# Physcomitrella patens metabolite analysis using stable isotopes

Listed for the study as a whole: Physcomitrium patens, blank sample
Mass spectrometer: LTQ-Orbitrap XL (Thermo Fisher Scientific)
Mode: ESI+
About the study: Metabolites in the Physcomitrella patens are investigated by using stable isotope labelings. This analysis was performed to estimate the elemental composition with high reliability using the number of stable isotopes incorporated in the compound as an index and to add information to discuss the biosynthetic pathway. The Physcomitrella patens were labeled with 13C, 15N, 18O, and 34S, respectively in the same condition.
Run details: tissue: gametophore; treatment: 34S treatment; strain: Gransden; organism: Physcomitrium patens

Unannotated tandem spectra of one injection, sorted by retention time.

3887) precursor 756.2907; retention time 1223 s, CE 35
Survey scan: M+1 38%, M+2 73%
mz = [454.2745,472.1528,480.0901,519.1222,573.2817,589.1551,591.2977,607.1380,617.2263,635.0734,710.1281,720.2461,728.2795,738.2120];
intensity = [2.6,6.4,8.5,4.4,2.8,4.8,5.8,7.1,29.5,61.2,10.6,15.7,2.5,100.0];

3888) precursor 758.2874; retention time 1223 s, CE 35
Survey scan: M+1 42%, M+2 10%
mz = [472.2098,480.1306,607.2176,617.2888,618.2487,635.1134,636.1851,637.2071,711.3436,712.3134,721.4461,722.3094,739.2259,740.2254];
intensity = [7.8,9.1,7.9,32.7,10.4,58.8,29.0,5.8,5.4,9.6,7.3,16.2,52.2,100.0];

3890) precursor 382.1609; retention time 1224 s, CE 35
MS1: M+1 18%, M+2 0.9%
mz = [278.1717,320.2172,321.3058,338.2463,339.2977,362.8871,373.3922];
intensity = [1.1,17.0,3.2,100.0,18.9,2.6,1.1];

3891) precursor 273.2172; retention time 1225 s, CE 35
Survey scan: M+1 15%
mz = [86.1103,111.9886,114.0437,130.0179,132.0612,168.0365,172.0015,186.1728,195.9639,214.2607,227.1993,245.1728,255.1530,256.0043];
intensity = [57.0,57.6,11.3,65.1,54.2,17.4,4.3,100.0,6.9,7.5,73.2,4.4,9.6,3.7];

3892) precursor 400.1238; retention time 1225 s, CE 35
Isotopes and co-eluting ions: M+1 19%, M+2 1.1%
mz = [152.0667,242.1186,364.0657,381.0687,382.0368];
intensity = [100.0,1.7,4.3,1.3,4.2];

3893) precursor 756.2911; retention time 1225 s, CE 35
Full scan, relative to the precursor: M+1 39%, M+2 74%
mz = [261.1129,454.2679,472.2448,480.2745,519.2047,589.1723,591.4289,607.2819,617.1732,635.1085,710.2859,720.2421,737.6061,738.2481];
intensity = [2.5,4.1,6.0,9.8,4.4,5.2,4.1,6.9,35.1,63.2,10.9,15.8,7.9,100.0];

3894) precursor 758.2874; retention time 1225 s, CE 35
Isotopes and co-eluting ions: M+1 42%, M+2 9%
mz = [472.2297,480.2435,607.2086,617.1996,618.2646,634.6903,635.3027,636.2017,711.4090,712.2842,721.2882,722.2526,739.3159,740.2249];
intensity = [7.8,11.1,7.5,36.3,15.3,8.4,56.2,28.1,5.8,10.0,8.9,17.4,63.6,100.0];

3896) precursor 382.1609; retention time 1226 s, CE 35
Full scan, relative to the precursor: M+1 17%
mz = [278.2714,313.7014,320.2911,321.2887,338.1946,339.2028,362.9216,364.1294,373.3860];
intensity = [1.2,1.2,17.5,3.0,100.0,19.1,3.7,1.8,1.5];

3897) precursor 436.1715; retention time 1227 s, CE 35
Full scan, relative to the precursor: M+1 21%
mz = [251.1508,279.0719,281.1400,289.1055,297.1773,299.1918,307.2451,376.2265,390.2022,391.1989,394.1974,400.1786,418.1442,419.3327];
intensity = [6.8,61.0,4.6,30.1,49.8,9.7,11.2,8.0,22.9,7.1,100.0,4.7,73.3,9.6];

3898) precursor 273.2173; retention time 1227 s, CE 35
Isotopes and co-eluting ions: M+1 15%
mz = [112.1532,114.1508,130.0891,131.1711,132.1177,148.0519,149.1501,168.1164,172.1458,186.0464,195.9884,213.9910,227.1990,255.0658];
intensity = [61.0,35.9,79.4,5.3,61.1,5.1,5.5,16.0,5.1,100.0,4.7,14.9,80.3,13.3];

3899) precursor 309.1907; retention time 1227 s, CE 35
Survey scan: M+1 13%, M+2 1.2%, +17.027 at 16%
mz = [111.1174,129.0093,130.0255,147.0568,162.0830,180.0749,198.2175,249.0533,273.2529,286.3378,290.3575,291.0943,295.3306,299.9298];
intensity = [9.2,20.8,15.3,100.0,3.7,17.3,2.7,6.0,2.7,2.6,2.9,13.6,6.3,6.6];

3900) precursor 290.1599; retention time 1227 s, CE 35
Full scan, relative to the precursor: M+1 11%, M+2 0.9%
mz = [84.0973,102.0276,125.0795,130.0486,143.0779,148.0380,243.9513,254.1968,272.1096];
intensity = [2.4,11.1,1.8,23.5,2.2,100.0,2.9,2.9,91.5];

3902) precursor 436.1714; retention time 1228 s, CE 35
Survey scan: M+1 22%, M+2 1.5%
mz = [251.0988,279.1308,280.0925,289.1847,297.0945,299.2368,307.1661,376.2207,390.2137,391.2569,394.2701,395.3535,418.1572,419.1559];
intensity = [6.9,68.0,8.8,29.6,51.8,10.3,12.0,6.7,26.1,13.9,100.0,19.8,63.0,20.5];

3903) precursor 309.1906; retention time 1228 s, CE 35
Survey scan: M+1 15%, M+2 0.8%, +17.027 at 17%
mz = [111.0452,129.0620,130.1076,146.9652,180.1841,198.0874,199.1391,200.1529,221.0640,249.1554,250.1966,291.1430,295.2064,299.7293];
intensity = [9.7,19.6,11.8,100.0,11.3,10.4,26.6,4.7,2.4,19.7,5.3,9.6,5.2,3.7];

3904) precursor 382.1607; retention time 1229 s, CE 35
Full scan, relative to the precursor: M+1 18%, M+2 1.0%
mz = [278.2440,313.8492,320.2394,338.1922,373.0293];
intensity = [1.1,1.3,17.1,100.0,1.0];

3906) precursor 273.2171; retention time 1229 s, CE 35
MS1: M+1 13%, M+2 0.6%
mz = [83.0360,86.0540,112.0316,114.0675,130.1078,168.0696,172.1472,175.1096,186.0551,195.9898,214.1902,245.2027,255.1157,264.2711];
intensity = [1.4,22.2,20.5,100.0,19.8,4.9,2.0,1.3,32.8,1.3,3.0,1.2,6.1,1.8];

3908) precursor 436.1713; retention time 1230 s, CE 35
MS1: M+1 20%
mz = [251.1250,279.1237,280.1563,289.2009,297.0899,298.1789,299.2127,307.1645,390.2189,391.2024,394.2124,395.1721,418.1447,419.2304];
intensity = [7.9,67.8,9.5,27.7,51.3,7.2,8.8,11.9,22.4,12.1,100.0,21.4,61.2,21.8];

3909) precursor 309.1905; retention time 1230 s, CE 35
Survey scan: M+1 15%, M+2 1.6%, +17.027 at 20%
mz = [111.0714,129.0668,130.0787,146.9397,180.0906,198.1552,199.1312,200.2063,248.1132,249.0966,250.1804,291.0869,295.1508,299.8671];
intensity = [10.0,18.6,12.0,100.0,12.0,30.3,84.7,23.7,19.3,73.2,20.5,15.9,7.2,8.4];

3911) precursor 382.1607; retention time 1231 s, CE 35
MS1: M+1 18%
mz = [313.7448,320.2586,338.2150,373.0050];
intensity = [1.8,14.1,100.0,1.3];

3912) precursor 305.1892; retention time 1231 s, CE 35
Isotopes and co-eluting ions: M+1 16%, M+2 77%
mz = [198.1440,218.1122,246.0246];
intensity = [100.0,2.4,87.1];

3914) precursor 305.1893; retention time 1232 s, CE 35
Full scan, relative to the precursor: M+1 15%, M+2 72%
mz = [198.1466,199.1831,218.0488,246.1030,247.1046];
intensity = [100.0,10.3,2.3,68.0,9.3];

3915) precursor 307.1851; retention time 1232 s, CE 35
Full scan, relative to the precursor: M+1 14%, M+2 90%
mz = [198.1696,200.1308,220.0575,248.0851];
intensity = [100.0,2.1,2.5,84.0];

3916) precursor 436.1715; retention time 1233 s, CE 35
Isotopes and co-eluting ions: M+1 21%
mz = [251.1632,279.1441,289.1393,297.1292,299.1254,307.1307,376.1128,390.1676,391.2438,394.1933,400.2740,418.1648,419.1996,426.9704];
intensity = [5.6,56.6,25.4,50.6,8.7,9.3,9.5,21.5,7.7,100.0,5.7,66.9,11.7,8.1];

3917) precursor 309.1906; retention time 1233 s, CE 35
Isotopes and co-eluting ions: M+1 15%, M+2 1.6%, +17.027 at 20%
mz = [129.0994,130.0966,147.1721,180.0739,198.1843,199.1010,200.1483,221.0670,248.0702,249.1521,250.1292,291.1750,295.2103,300.2377];
intensity = [3.3,4.1,17.2,3.0,38.8,100.0,22.2,2.6,24.6,95.3,18.2,5.2,9.5,3.0];

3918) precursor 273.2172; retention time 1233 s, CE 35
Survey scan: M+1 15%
mz = [112.0681,114.0975,130.1151,186.0899];
intensity = [1.2,100.0,1.3,2.4];

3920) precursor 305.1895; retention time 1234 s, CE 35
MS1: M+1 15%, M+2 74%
mz = [198.1477,199.1873,218.0197,246.0514,247.0399];
intensity = [100.0,10.5,2.4,67.1,9.7];

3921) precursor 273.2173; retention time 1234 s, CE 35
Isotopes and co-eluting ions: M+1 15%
mz = [114.0962,186.0415];
intensity = [100.0,1.2];

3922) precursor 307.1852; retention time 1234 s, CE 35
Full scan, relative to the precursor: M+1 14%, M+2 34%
mz = [198.1283,199.1660,200.1286,219.9782,248.1013];
intensity = [100.0,1.5,1.6,2.2,84.9];

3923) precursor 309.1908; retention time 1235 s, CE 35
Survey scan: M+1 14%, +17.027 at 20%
mz = [130.0911,147.0286,164.0291,180.1462,198.1569,199.1142,200.0843,240.1792,248.2161,249.1201,250.1118,291.1531,295.1718,299.7008];
intensity = [3.7,8.8,3.4,5.0,34.7,100.0,34.7,7.2,28.9,76.8,28.4,8.2,14.3,3.2];

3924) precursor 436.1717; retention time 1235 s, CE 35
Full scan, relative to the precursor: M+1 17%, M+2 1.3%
mz = [279.1666,289.1472,297.1992,299.1067,307.1230,366.8307,376.2304,390.2076,391.2053,394.1895,418.2422,419.2313,426.5172,427.1807];
intensity = [52.3,29.3,46.1,9.2,12.1,7.9,6.1,20.7,8.0,100.0,63.7,6.9,11.5,8.2];

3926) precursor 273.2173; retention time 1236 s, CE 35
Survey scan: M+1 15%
mz = [114.0895,115.1314];
intensity = [100.0,7.6];

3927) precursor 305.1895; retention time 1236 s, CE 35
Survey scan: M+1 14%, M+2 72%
mz = [198.1702,218.1659,246.0243];
intensity = [100.0,2.4,85.2];

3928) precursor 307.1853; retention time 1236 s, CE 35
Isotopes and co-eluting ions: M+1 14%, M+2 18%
mz = [198.1432,199.1680,200.1744,220.0982,248.0475];
intensity = [100.0,2.2,1.6,3.1,84.9];

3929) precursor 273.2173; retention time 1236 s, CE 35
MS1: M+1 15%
mz = [86.0842,114.1343,115.0905,187.2190,196.1895,228.2439,256.0350];
intensity = [1.1,100.0,86.6,1.0,2.6,1.9,1.6];

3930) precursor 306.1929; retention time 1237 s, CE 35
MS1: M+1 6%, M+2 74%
mz = [144.0962,198.1386,199.1785,219.0782,246.0601,247.0955,288.2531];
intensity = [6.3,50.1,91.4,2.4,24.7,100.0,2.1];

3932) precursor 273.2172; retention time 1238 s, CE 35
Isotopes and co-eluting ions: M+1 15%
mz = [114.0586,115.1396];
intensity = [100.0,7.1];

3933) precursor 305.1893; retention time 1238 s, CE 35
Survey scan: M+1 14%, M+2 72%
mz = [198.1048,218.1092,246.0165];
intensity = [100.0,2.5,80.5];

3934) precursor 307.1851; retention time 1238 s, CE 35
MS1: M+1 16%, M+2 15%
mz = [198.1290,199.2122,200.1607,220.1341,248.0830];
intensity = [100.0,1.2,1.6,2.4,83.7];

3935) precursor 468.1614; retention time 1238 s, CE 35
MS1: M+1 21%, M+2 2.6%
mz = [320.2732,338.3801,362.3051,380.2159,382.1671,406.2444,424.2160,450.0954];
intensity = [1.3,1.3,4.2,42.7,5.3,10.5,100.0,2.3];

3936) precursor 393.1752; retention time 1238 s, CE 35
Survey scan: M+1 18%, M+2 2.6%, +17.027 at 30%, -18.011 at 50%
mz = [145.0424,239.1753,248.9591,257.1486,268.9857,287.0080,288.1692,347.2375,349.2908,357.0814,374.1913,375.1241,379.0339,384.4061];
intensity = [4.4,3.6,5.0,2.8,3.5,9.9,3.9,2.8,3.6,3.4,100.0,67.1,6.1,8.3];

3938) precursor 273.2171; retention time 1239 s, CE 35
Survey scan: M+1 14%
mz = [114.0691,186.0890];
intensity = [100.0,1.3];

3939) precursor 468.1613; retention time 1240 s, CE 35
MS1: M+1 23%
mz = [320.2652,362.3214,380.2075,382.2382,406.1985,424.1746,450.2896];
intensity = [1.3,4.8,42.3,4.5,9.6,100.0,2.1];

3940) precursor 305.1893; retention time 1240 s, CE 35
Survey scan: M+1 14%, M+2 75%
mz = [198.1074,218.2001,246.0338,287.2730];
intensity = [100.0,2.5,84.1,1.4];

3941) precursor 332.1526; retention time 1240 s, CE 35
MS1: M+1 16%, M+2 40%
mz = [105.1104,121.9940,131.1276,133.1233,147.0859,157.1026,163.0690,175.1271,181.1556,193.0823,201.0787,211.0645,314.0764,315.1199];
intensity = [3.9,90.2,7.3,8.1,8.5,5.0,4.8,59.1,18.3,100.0,2.9,15.6,8.8,1.9];

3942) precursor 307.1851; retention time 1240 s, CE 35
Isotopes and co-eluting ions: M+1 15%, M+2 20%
mz = [145.0197,198.1323,199.2067,200.1708,220.0076,248.0468,265.9773,289.2112,297.9550];
intensity = [2.3,100.0,3.0,1.8,2.5,85.5,1.0,1.9,1.5];

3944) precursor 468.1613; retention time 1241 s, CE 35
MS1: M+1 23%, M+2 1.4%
mz = [320.3065,338.2175,362.1783,363.2977,380.2831,381.3185,382.1861,383.3096,406.2109,407.2287,424.2247,425.1472,450.2013];
intensity = [1.8,1.0,5.0,1.5,50.0,9.2,5.0,1.0,9.9,2.1,100.0,19.7,2.1];

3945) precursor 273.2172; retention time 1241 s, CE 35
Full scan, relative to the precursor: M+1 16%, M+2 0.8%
mz = [112.0594,114.1060,130.0982,132.1546,186.1301,227.2833,255.1694];
intensity = [1.4,100.0,1.7,1.3,2.4,1.9,1.8];

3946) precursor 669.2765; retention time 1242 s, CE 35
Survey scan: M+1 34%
mz = [414.1906,432.2214,454.2155,472.2885,498.1919,504.1452,587.2372,605.2513,615.2045,623.2498,633.2169,641.1724,650.5082,651.2563];
intensity = [2.3,5.8,1.9,3.1,4.0,3.0,3.3,10.4,12.3,30.4,30.7,22.0,13.4,100.0];

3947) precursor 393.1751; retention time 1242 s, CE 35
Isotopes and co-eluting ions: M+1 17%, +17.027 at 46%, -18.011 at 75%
mz = [144.9572,164.1059,239.1213,248.9412,257.0639,269.1542,287.1016,288.2226,317.9406,347.1780,374.2414,375.1678,378.8175,384.3563];
intensity = [1.7,1.7,2.3,3.6,2.6,2.6,13.1,4.4,1.5,2.1,100.0,48.9,3.0,2.8];

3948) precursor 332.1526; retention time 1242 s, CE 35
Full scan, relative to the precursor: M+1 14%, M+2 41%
mz = [105.1042,121.9694,131.0994,133.1218,147.1160,157.1516,163.1754,175.0487,181.1443,193.1479,201.0594,211.0676,314.1379,323.0196];
intensity = [4.1,86.9,7.1,9.1,6.8,5.8,5.1,61.3,23.9,100.0,3.5,21.5,16.7,5.4];

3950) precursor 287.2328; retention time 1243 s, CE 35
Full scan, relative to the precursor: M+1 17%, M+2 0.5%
mz = [86.0309,129.9854,131.1029,133.0327,182.1431,183.1772,200.1372,201.2024,228.2775,241.1710,242.2799,268.2469,269.1164,270.2276];
intensity = [26.3,21.0,3.3,2.4,56.4,7.6,100.0,12.2,10.5,19.7,3.3,3.5,4.7,3.4];

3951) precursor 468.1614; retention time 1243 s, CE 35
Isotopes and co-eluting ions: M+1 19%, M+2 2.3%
mz = [320.2147,338.3713,362.2039,380.2407,382.2236,406.2227,424.1801,450.1922,458.9344];
intensity = [2.1,1.3,5.3,41.9,4.4,8.7,100.0,2.4,1.0];

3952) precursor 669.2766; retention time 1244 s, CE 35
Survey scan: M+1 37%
mz = [414.2524,432.2830,454.2716,472.2284,486.2103,498.1792,504.1737,587.2116,605.2498,615.2170,623.2355,633.1946,641.2239,651.1664];
intensity = [2.7,4.3,2.4,2.4,1.4,3.4,2.4,3.4,10.5,13.0,30.7,28.3,18.3,100.0];

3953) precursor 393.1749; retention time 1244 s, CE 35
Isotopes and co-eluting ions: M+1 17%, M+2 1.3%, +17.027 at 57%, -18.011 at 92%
mz = [144.9762,164.1286,239.2254,257.0540,269.1044,287.0654,288.1292,318.0992,347.1407,348.1797,349.1462,374.2122,375.2149,383.8072];
intensity = [1.2,2.1,2.6,3.0,2.9,12.1,5.2,1.9,1.5,1.4,1.6,100.0,44.3,7.9];

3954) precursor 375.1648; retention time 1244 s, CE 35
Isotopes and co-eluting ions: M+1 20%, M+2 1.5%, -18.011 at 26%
mz = [237.1052,238.1536,239.1459,240.1598,249.1195,251.1439,287.1789,288.1566,339.0531,346.1022,356.3239,357.1091,365.6852,366.4383];
intensity = [69.7,54.7,100.0,23.9,20.2,48.2,50.2,20.3,26.0,22.8,41.5,73.7,32.8,28.3];

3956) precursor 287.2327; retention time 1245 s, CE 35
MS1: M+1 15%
mz = [86.0148,97.0785,130.1259,132.0474,133.1553,182.1521,200.2195,201.2147,210.0892,228.1656,229.2534,241.3003,242.2056,269.1934];
intensity = [28.2,2.5,25.7,37.9,2.5,53.0,100.0,17.4,3.6,10.5,2.3,19.5,4.7,2.9];

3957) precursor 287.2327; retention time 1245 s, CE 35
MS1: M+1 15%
mz = [86.0590,87.0695,130.0211,131.0797,132.0981,182.1071,183.1492,200.1616,201.2363,211.0047,228.2509,229.2123,242.2600,270.1935];
intensity = [20.8,14.1,14.5,10.7,21.1,19.1,41.5,35.1,100.0,2.1,3.8,13.1,24.5,3.1];

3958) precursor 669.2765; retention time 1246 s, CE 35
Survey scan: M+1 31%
mz = [414.2941,432.2821,454.1693,472.2825,498.0826,504.2894,587.2429,605.2086,615.1614,623.2376,633.2284,641.1667,650.5161,651.2244];
intensity = [2.1,5.0,2.3,2.2,3.7,2.9,3.9,11.3,13.5,34.2,30.3,21.1,13.6,100.0];

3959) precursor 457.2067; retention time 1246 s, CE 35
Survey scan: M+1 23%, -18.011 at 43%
mz = [149.0852,151.0974,163.1038,167.1864,191.0815,193.0596,209.1139,413.1770,415.1258,421.2068,439.2049,448.0612];
intensity = [75.6,7.8,1.6,2.8,100.0,9.2,30.2,2.4,43.2,4.0,17.4,5.9];

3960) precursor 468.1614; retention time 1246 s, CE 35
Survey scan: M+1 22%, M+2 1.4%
mz = [320.2526,338.1603,362.2987,380.2335,382.3160,406.2029,424.2042,450.1861,451.2551,458.8873];
intensity = [2.3,1.3,5.4,44.7,3.9,8.8,100.0,3.7,1.1,2.4];

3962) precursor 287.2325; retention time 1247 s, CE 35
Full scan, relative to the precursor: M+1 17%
mz = [87.0843,97.0433,112.0280,130.1166,131.1024,132.0774,182.2060,183.1451,200.1253,210.1542,228.1338,229.2755,242.2980];
intensity = [1.3,1.3,1.2,19.9,1.9,34.3,55.0,8.1,100.0,3.2,10.8,3.2,2.1];

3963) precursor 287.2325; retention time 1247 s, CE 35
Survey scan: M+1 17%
mz = [87.0371,130.0686,131.0646,132.1212,133.1616,183.1660,200.1390,201.1747,211.0304,241.1153,242.2774,270.0402,279.2758];
intensity = [12.3,14.9,10.1,20.6,13.1,38.2,31.6,100.0,2.5,2.7,24.2,1.8,1.1];

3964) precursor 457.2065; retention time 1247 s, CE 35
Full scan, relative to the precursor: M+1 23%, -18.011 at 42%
mz = [149.0644,151.0937,167.1873,173.1478,191.0901,193.1571,209.1274,413.2800,415.0866,421.2516,438.1727,439.1372,447.6923,448.3257];
intensity = [78.7,6.1,2.7,2.2,100.0,9.8,32.2,1.8,45.2,3.9,2.7,17.8,2.3,4.3];

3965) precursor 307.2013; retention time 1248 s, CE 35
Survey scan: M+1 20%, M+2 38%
mz = [120.0366,143.0799,145.1354,146.0787,164.0475,166.1017,192.0781,198.1731,202.2018,206.2146,220.0836,248.1726,261.2269,289.2088];
intensity = [100.0,12.1,7.5,70.0,13.2,76.1,68.5,27.8,15.6,5.7,79.9,31.5,29.3,3.6];

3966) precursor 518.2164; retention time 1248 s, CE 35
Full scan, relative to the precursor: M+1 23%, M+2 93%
mz = [161.9850,175.1597,179.0867,193.1211,211.0790,286.1387,308.2101,389.0974,443.2513,499.1360,500.1762];
intensity = [4.2,1.3,15.4,2.7,1.3,4.2,12.4,100.0,2.9,1.1,4.3];

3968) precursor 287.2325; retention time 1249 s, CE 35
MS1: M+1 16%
mz = [112.1053,130.1090,132.0390,133.1670,182.1470,183.2198,200.1389,201.2392,228.1600,229.2472,241.1828,269.1809];
intensity = [2.3,18.8,27.8,1.8,53.1,9.4,100.0,10.1,6.2,1.7,21.1,1.2];

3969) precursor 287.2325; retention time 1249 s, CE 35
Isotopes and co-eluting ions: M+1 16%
mz = [86.0737,87.0976,130.1003,131.0791,132.1651,133.0193,182.1588,183.2053,200.1653,201.1760,228.1797,229.1009,242.1461,270.2256];
intensity = [19.7,8.1,16.2,15.8,22.9,16.2,19.9,50.3,43.1,100.0,3.9,9.9,36.1,2.7];

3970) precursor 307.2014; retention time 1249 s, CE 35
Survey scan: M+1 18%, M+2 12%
mz = [103.1012,120.0238,128.0894,143.1586,146.0900,164.1036,166.1158,192.0658,198.2512,202.0406,206.1451,220.2044,248.0290,261.2375];
intensity = [4.0,100.0,3.9,9.0,71.4,11.3,69.0,71.4,13.1,13.7,5.0,84.7,20.1,21.4];

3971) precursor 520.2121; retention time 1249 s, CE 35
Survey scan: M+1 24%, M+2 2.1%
mz = [164.0669,181.0223,193.1705,210.9582,288.2593,309.3644,310.1738,389.1966,390.3616,391.2223,445.2643,476.3813,502.3572,503.2764];
intensity = [4.4,16.8,3.6,1.8,3.4,2.5,14.3,5.0,21.5,100.0,3.4,1.6,4.3,11.6];

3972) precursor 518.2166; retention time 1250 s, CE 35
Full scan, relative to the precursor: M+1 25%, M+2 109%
mz = [161.9615,175.1097,179.1268,193.1331,211.1607,286.1456,308.0965,389.1632,443.1765,500.1143,508.6529];
intensity = [5.1,1.6,14.7,2.3,1.6,4.0,14.2,100.0,3.4,4.4,1.1];

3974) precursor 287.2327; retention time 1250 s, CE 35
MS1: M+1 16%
mz = [86.0646,97.0464,112.0475,130.0824,131.1584,132.1316,182.1408,200.1144,201.1377,210.0822,228.1336,229.2025,241.2583,269.1273];
intensity = [29.7,2.2,1.8,24.4,2.1,32.6,60.8,100.0,9.6,1.6,10.3,2.1,21.7,2.7];

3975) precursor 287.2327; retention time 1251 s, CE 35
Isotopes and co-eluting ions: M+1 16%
mz = [86.0988,112.0202,113.1377,130.0359,131.0050,132.0654,182.2090,183.1296,200.0704,201.2177,211.0679,229.2691];
intensity = [22.2,1.4,1.2,18.2,11.1,23.6,16.8,38.8,33.5,100.0,1.6,12.6];

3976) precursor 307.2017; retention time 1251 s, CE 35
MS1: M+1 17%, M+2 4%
mz = [120.0867,128.1106,143.1284,146.1001,164.0813,166.0757,192.0760,198.1317,202.1454,206.2085,220.1523,248.1912,261.2200,289.0629];
intensity = [100.0,3.5,9.9,63.6,9.3,71.2,68.0,7.9,17.0,3.1,75.8,8.7,24.3,3.5];

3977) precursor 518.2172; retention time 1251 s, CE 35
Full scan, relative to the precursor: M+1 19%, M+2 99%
mz = [162.0131,179.0942,193.1813,211.1596,286.1776,308.1766,389.1729,443.2654,499.2066,500.2596,508.6693];
intensity = [4.5,15.4,2.5,1.5,4.2,14.4,100.0,3.8,1.5,5.3,1.8];

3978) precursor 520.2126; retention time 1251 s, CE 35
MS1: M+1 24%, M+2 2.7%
mz = [164.1556,181.0456,193.1861,287.7036,288.3088,310.1871,389.1418,390.4803,391.1953,445.1764,476.3010,501.1956,502.1514,503.2938];
intensity = [5.6,18.9,3.3,2.0,3.8,14.4,4.7,23.9,100.0,5.1,2.7,2.0,5.8,16.2];

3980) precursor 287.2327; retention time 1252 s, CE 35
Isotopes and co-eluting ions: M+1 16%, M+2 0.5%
mz = [86.9045,130.0698,132.0735,133.1522,182.1690,183.2032,200.1656,210.0428,241.3035,242.1176,269.0351];
intensity = [1.7,18.8,28.0,1.5,53.7,6.1,100.0,1.5,29.4,3.5,3.7];

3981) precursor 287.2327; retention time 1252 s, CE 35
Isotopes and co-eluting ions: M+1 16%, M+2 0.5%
mz = [87.0233,130.1320,131.1015,132.0444,133.0503,182.1765,183.2325,200.1005,201.1616,210.8069,228.2770,229.1773,242.1452,270.1402];
intensity = [13.1,17.4,11.6,28.1,15.5,20.7,51.0,36.4,100.0,2.5,2.6,11.7,39.7,2.5];

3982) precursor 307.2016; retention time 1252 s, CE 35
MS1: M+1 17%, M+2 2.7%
mz = [103.0210,120.0291,128.0582,143.0682,146.0316,164.1224,166.1412,192.1067,198.1901,202.1031,206.1689,220.1129,248.0008,261.1671];
intensity = [6.4,100.0,5.6,12.2,60.7,11.1,66.7,70.6,5.3,16.7,5.4,79.2,10.3,26.2];

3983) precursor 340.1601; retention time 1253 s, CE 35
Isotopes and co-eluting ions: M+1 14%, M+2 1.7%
mz = [105.0856,127.0327,230.9136,249.0986,266.1814,287.0166,304.8515,322.1218];
intensity = [2.7,2.4,24.6,10.7,1.5,13.6,100.0,3.3];

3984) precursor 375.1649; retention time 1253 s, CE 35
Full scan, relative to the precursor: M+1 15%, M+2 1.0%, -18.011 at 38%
mz = [221.0879,231.0308,237.2426,238.1494,239.2397,249.1484,287.1929,289.1947,306.6940,321.2209,329.3969,339.0116,357.1114,365.9706];
intensity = [10.4,24.8,10.7,10.8,18.0,55.8,11.9,19.8,15.2,10.7,10.3,48.5,100.0,20.8];

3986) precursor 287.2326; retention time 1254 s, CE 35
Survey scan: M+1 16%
mz = [87.0972,96.9967,112.1052,130.0290,132.0617,182.1989,200.1194,201.2494,229.1626,241.2660,269.1400];
intensity = [1.7,1.7,2.9,21.5,29.9,47.3,100.0,10.7,1.7,32.6,5.7];

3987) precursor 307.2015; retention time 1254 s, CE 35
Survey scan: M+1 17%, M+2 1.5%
mz = [103.0945,120.0945,128.1127,146.0510,164.1055,166.0630,192.1242,198.2171,202.1303,206.1260,220.0595,248.1248,261.2303,289.2112];
intensity = [4.3,100.0,2.7,64.6,12.2,71.1,75.8,6.1,14.8,4.3,72.8,10.8,26.9,3.0];

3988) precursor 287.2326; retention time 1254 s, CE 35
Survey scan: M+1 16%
mz = [86.0949,112.1307,130.0044,132.1097,133.0686,182.1432,183.2122,200.1767,201.1984,210.8822,228.1070,229.1885,242.1311,270.1335];
intensity = [18.2,2.3,12.9,25.6,15.8,17.7,50.0,32.5,100.0,1.8,3.1,10.3,39.2,7.4];

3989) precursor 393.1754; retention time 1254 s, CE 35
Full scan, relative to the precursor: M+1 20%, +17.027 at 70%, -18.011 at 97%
mz = [271.2272,287.2620,289.2372,304.9235,307.1739,347.1069,348.2889,349.3373,357.2542,364.0995,375.2856,376.1593,384.0907,384.7312];
intensity = [16.9,10.9,25.6,15.0,14.0,18.2,14.0,20.8,14.8,10.9,100.0,11.6,23.5,22.1];

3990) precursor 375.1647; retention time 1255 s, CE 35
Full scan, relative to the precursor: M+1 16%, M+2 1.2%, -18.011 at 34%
mz = [211.1402,231.1303,235.1562,239.2385,241.2914,248.9982,271.1818,289.1437,313.1913,321.1007,329.2297,339.1345,356.9382,366.3327];
intensity = [9.7,16.6,8.6,8.5,6.8,45.4,6.8,9.8,7.8,13.7,7.8,31.5,100.0,9.6];

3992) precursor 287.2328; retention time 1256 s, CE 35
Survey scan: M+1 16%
mz = [111.9490,130.0582,132.1716,133.1265,182.1568,183.2369,186.0048,200.1546,201.2228,228.1582,231.1596,241.2732,242.2134,269.2130];
intensity = [1.8,21.4,30.4,2.4,51.5,6.2,2.4,100.0,10.2,10.1,2.5,39.5,4.8,8.7];

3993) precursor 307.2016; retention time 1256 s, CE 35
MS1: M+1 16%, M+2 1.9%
mz = [143.1834,145.0070,146.0426,164.0761,166.0994,192.0700,198.1169,202.1617,206.0409,220.1351,247.1165,248.1663,261.1901,289.1324];
intensity = [9.2,7.3,76.2,16.5,76.6,67.9,9.6,19.4,4.3,100.0,5.7,12.1,30.1,6.0];

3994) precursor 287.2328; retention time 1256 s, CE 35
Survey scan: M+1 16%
mz = [86.0951,87.0102,112.0967,131.0888,132.0865,182.2130,183.1710,200.2204,201.1588,229.2548,241.1859,242.2301,270.1338,282.0610];
intensity = [23.0,16.1,1.9,12.3,24.2,15.7,46.8,37.3,100.0,10.8,4.4,51.3,13.9,1.8];

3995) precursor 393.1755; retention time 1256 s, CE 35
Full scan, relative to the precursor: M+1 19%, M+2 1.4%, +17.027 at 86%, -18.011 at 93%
mz = [146.1220,174.0847,175.1626,231.0661,248.9105,271.1913,289.1936,305.0302,349.1387,356.9614,364.3403,374.4172,375.1974,384.2303];
intensity = [15.3,25.0,10.0,7.7,11.8,16.6,30.2,11.8,10.5,23.0,9.2,53.5,100.0,17.8];

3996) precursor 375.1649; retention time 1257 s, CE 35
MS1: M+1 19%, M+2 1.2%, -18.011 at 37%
mz = [175.1510,211.1852,231.0231,249.0087,271.2589,289.1730,313.1352,315.2234,321.2411,331.1947,339.1760,356.3495,357.0902,365.9546];
intensity = [12.1,13.4,33.1,55.7,12.7,12.7,9.8,9.3,15.8,11.9,34.1,21.9,100.0,33.3];

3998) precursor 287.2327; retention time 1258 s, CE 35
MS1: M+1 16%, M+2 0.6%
mz = [86.0235,97.1293,112.1528,130.1008,132.0727,182.2182,183.1897,200.1299,201.1023,228.2041,241.2512,255.8462,268.9969,270.2642];
intensity = [31.6,1.7,2.5,16.5,27.3,51.7,6.7,100.0,15.5,10.5,34.2,1.5,19.5,2.3];
